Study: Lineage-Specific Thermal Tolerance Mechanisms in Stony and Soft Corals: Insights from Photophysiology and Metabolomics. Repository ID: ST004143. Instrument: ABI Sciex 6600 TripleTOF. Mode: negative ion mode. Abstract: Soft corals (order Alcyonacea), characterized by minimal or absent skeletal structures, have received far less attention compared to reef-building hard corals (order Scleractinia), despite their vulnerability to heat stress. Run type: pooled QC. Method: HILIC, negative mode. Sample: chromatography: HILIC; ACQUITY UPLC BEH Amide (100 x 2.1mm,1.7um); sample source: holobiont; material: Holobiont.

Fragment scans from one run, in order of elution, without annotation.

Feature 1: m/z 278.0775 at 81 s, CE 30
# over 40%
41.9987
# 10 to 40%
109.0399; 137.0357; 153.0308; 208.0429
# up to 10%
52.0188; 54.0336; 65.0154; 89.0249; 100.0040; 146.0054; 152.0100; 161.0114; 164.0473; 165.0301; 189.0035; 192.0377; 192.0443

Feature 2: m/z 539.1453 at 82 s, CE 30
# over 40%
149.0341; 255.1022; 270.1902; 288.2029; 303.2319; 396.2585
# 10 to 40%
82.0277; 156.0671; 220.0585; 239.0679; 299.0631

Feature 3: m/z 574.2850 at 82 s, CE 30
# over 40%
61.9892; 156.0653; 185.0423; 210.0365; 367.1134; 385.1280
# 10 to 40%
124.0388; 152.0273; 170.0417; 210.0541; 224.0935; 226.0648; 226.0799; 258.0614; 259.0622; 277.2164; 278.2183; 367.1353
# up to 10%
112.0126; 192.0652; 253.0934; 342.1253

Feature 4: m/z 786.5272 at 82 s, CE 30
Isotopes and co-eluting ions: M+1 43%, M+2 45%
# over 40%
786.5336
# 10 to 40%
750.5489
# up to 10%
149.0453; 179.0504; 570.4776; 748.1938; 748.5573; 750.5764; 750.6275

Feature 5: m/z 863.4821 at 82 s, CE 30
# over 40%
863.4811
# 10 to 40%
786.5276; 836.5435
# up to 10%
406.2840; 458.2657; 458.2793; 686.5267; 745.6089; 748.5289; 750.5544; 751.5678; 803.5455

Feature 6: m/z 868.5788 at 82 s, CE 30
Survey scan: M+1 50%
# over 40%
117.0196; 750.5532; 868.5862
# up to 10%
89.0240; 794.5723

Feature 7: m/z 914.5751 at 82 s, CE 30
# over 40%
163.0169; 725.5286; 738.5598; 750.5237; 750.5722; 796.6188; 868.5896
# 10 to 40%
117.0176; 136.0094; 176.9656; 737.5489; 737.5703; 781.5777; 796.5885
# up to 10%
146.9633

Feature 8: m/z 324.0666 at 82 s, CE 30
# over 40%
80.9672; 112.0452; 156.0215; 167.0398
# 10 to 40%
66.0017

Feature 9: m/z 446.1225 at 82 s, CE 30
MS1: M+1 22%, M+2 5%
# over 40%
132.0125
# up to 10%
61.9894; 112.0399

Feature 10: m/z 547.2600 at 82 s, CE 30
# over 40%
251.1964; 253.1001; 288.1540; 332.1522; 422.1695; 475.2505
# 10 to 40%
111.0101; 126.0615; 163.0167; 547.2547
# up to 10%
112.0482; 275.1978

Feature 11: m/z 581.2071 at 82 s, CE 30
# over 40%
142.0503; 223.0718
# 10 to 40%
267.0620
# up to 10%
112.0396; 149.0337; 152.9959; 154.0152; 177.0311; 177.0599; 267.0927; 283.2637; 284.2729; 296.0517; 302.1160; 392.1082; 392.1558; 392.2072

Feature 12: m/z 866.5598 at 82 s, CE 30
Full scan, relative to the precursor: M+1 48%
# over 40%
748.5386
# 10 to 40%
117.0195; 736.5164; 866.5607
# up to 10%
45.0363; 89.0249; 131.0317; 736.5532; 748.6199; 765.4745; 778.5731; 792.5521; 839.5685

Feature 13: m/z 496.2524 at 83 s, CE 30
# over 40%
143.0632; 307.1922
# 10 to 40%
129.0560; 135.1195; 140.0379; 143.0332; 143.0432; 153.0307; 156.0657; 161.0455; 245.1948; 289.1861
# up to 10%
83.0518; 89.0222; 115.0365; 141.0544; 227.1794; 271.1667; 307.1718

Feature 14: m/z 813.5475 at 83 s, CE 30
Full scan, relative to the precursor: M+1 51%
# over 40%
61.9886; 813.5468
# 10 to 40%
753.5615
# up to 10%
275.1975; 753.5764

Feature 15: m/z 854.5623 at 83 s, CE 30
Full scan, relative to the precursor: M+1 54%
# over 40%
117.0182; 736.5410
# 10 to 40%
780.5938; 854.5683
# up to 10%
89.0248; 556.4818; 750.6019; 780.6692

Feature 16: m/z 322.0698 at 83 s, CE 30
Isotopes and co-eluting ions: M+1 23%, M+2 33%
# over 40%
65.9983; 112.0417; 276.0702
# 10 to 40%
67.0007; 96.9607; 113.0400; 131.0405; 148.0386
# up to 10%
59.0141; 115.9209

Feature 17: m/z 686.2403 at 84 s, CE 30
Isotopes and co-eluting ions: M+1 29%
# over 40%
399.1385
# up to 10%
124.0379; 148.0061; 156.0658; 210.0379; 367.0974; 367.1216

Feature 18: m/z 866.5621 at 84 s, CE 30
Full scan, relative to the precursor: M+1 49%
# over 40%
748.5353; 750.5400
# 10 to 40%
117.0171; 866.5508
# up to 10%
89.0238; 116.9252; 570.4869; 792.5145; 792.5797

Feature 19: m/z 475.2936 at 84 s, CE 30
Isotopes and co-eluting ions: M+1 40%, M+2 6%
# over 40%
448.2826
# 10 to 40%
393.2401
# up to 10%
78.9584; 152.9957; 375.2327

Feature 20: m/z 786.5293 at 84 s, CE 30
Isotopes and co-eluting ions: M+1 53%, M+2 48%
# over 40%
750.5520; 786.5287
# up to 10%
179.0583; 696.4822

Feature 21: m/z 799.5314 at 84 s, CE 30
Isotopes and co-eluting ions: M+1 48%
# over 40%
61.9891; 786.5259; 799.5270
# 10 to 40%
739.5386; 750.5500; 772.5343; 786.5434
# up to 10%
786.4857

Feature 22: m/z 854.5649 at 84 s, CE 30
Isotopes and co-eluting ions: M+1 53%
# over 40%
117.0194; 736.5333; 854.5677
# 10 to 40%
89.0234; 750.5527; 780.5902
# up to 10%
736.4631; 736.6365; 780.5392

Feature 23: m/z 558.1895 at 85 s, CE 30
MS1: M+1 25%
# over 40%
369.1282
# 10 to 40%
126.0565; 140.0159; 210.0382; 244.0355; 289.0705
# up to 10%
184.0133; 199.0638; 200.0453; 244.0206; 244.0819; 253.0943; 253.1122; 258.0601; 276.2054; 333.2082; 369.1693; 418.1844

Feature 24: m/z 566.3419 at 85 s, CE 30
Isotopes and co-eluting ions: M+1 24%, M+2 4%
# over 40%
566.3424
# up to 10%
78.9575; 126.0534; 152.9953; 251.1013; 252.1050; 282.0313; 283.2641; 377.2455; 405.2722; 423.2905; 451.3242

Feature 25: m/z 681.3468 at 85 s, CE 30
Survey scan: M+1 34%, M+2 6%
# over 40%
89.0240; 116.9292; 117.0180; 301.2008; 301.2160; 577.2455
# 10 to 40%
107.0633; 169.0499; 394.1213
# up to 10%
45.0366

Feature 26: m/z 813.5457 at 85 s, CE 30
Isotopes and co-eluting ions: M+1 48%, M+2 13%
# over 40%
61.9884; 813.5446
# 10 to 40%
753.5677
# up to 10%
752.5793; 753.5979

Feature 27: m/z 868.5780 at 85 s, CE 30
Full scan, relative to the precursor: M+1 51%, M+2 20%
# over 40%
750.5549
# 10 to 40%
117.0193; 868.5805
# up to 10%
89.0254

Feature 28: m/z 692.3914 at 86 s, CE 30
# over 40%
503.3254
# 10 to 40%
476.3150
# up to 10%
476.2985; 476.3643; 574.2605

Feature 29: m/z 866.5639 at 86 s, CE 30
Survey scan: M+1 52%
# over 40%
748.5411; 866.5659
# 10 to 40%
89.0233; 117.0191
# up to 10%
736.5793; 748.5829; 748.6270; 778.5443; 792.5496

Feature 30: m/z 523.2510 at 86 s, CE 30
# over 40%
227.1975; 243.1756; 259.0992; 287.1637; 334.1971; 387.2556; 394.2432
# 10 to 40%
175.0210; 227.2096; 253.0950; 255.2308; 295.2576; 330.2446; 387.2743
# up to 10%
59.0141; 115.0454; 253.0820; 523.2520

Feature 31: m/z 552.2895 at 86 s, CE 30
# over 40%
255.2352; 256.2369; 363.1462; 423.2871
# 10 to 40%
61.9880; 78.9579; 153.0324; 177.0667; 253.0866; 253.1099; 405.2852; 437.3108; 523.3018; 552.2828
# up to 10%
265.1505; 363.2572; 405.2654

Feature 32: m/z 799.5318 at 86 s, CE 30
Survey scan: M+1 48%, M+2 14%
# over 40%
61.9887
# 10 to 40%
736.5422
# up to 10%
649.4698; 739.5433; 772.5630

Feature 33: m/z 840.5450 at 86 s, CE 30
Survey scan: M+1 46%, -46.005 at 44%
# over 40%
103.0025; 736.5357; 840.5428
# 10 to 40%
75.0109; 736.4935; 766.5252; 790.5640
# up to 10%
117.0226; 722.5248

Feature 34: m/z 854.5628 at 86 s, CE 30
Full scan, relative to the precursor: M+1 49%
# over 40%
117.0190; 736.5355
# 10 to 40%
89.0243; 780.5914; 854.5710
# up to 10%
116.9259; 750.5430; 750.5700

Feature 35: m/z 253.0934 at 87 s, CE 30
# over 40%
61.9896; 173.0746
# 10 to 40%
59.0156; 63.9919; 79.9603; 89.0257
# up to 10%
63.9987; 83.0149; 101.0228

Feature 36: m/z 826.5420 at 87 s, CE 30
# over 40%
752.5591
# 10 to 40%
708.4952
# up to 10%
89.0255; 117.0174; 303.2372; 764.5722

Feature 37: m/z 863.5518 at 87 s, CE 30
# over 40%
836.5445
# 10 to 40%
748.5300; 751.5344; 818.5174; 836.5080; 863.5498
# up to 10%
303.2245; 351.2266; 745.5853; 745.6274; 831.5848

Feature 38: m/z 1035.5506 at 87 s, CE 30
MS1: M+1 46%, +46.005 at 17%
# over 40%
1035.5542
# 10 to 40%
103.0035; 196.0608; 240.0526; 385.1301; 673.3349; 748.5386
# up to 10%
75.0142

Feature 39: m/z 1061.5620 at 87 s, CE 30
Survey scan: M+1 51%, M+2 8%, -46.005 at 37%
# over 40%
103.0036; 397.1262
# 10 to 40%
75.0109; 117.0196; 301.2058; 673.3422; 681.3203; 957.5490; 957.5737
# up to 10%
75.0056

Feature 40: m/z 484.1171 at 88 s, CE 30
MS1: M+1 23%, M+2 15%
# over 40%
130.0168; 223.1098; 250.1184; 295.0866
# 10 to 40%
61.9891; 89.0218; 124.0442; 143.0363; 156.0609; 197.0623; 210.0464

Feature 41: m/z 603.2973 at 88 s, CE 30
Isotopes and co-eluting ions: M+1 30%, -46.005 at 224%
# over 40%
89.0237; 111.0248; 117.0171; 275.2024
# 10 to 40%
61.9944; 157.0679; 603.2987

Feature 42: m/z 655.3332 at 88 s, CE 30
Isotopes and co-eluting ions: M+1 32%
# over 40%
275.2005
# 10 to 40%
89.0227; 117.0194; 253.0922
# up to 10%
43.0183; 45.0338; 148.0049; 301.2206; 379.1146; 397.1263; 533.1777

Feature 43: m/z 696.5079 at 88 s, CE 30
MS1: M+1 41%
# over 40%
669.4957; 696.5089
# up to 10%
614.4517

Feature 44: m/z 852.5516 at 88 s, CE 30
# over 40%
778.5828
# 10 to 40%
748.5414; 778.5544; 852.5421
# up to 10%
103.0071

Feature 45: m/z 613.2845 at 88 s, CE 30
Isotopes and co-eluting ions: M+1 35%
# over 40%
103.0029
# 10 to 40%
75.0080
# up to 10%
273.1924; 555.2750

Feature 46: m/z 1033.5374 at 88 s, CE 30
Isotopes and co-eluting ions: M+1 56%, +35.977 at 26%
# over 40%
1033.5275
# 10 to 40%
273.1889; 673.3334
# up to 10%
102.9993; 117.0196

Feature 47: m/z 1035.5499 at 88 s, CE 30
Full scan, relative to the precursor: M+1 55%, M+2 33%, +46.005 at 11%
# over 40%
103.0026; 655.3322; 748.5308; 931.5573
# 10 to 40%
75.0118

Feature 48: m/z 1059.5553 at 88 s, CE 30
# over 40%
1059.5553
# 10 to 40%
75.0128; 103.0045; 699.3685; 870.5583; 870.5933
# up to 10%
301.2133; 415.1425

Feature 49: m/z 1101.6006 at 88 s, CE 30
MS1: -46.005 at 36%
# over 40%
117.0196; 673.3413; 707.3441; 912.6379; 983.5787
# 10 to 40%
89.0231; 169.0490; 169.0615; 392.1084; 415.1525; 957.5958

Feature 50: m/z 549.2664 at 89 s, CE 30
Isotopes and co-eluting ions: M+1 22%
# over 40%
253.2168
# 10 to 40%
253.0935
# up to 10%
101.0249; 161.0464; 252.2078; 253.1051; 464.2919; 464.3206

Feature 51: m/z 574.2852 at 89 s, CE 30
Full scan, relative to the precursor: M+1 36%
# over 40%
61.9887
# 10 to 40%
156.0672; 185.0452; 277.2171; 278.2218; 367.1128; 385.1277
# up to 10%
142.0506; 208.0544; 210.0432; 226.0798; 253.0870; 254.0934; 258.0715; 275.1885; 276.2059; 342.1252; 385.1481
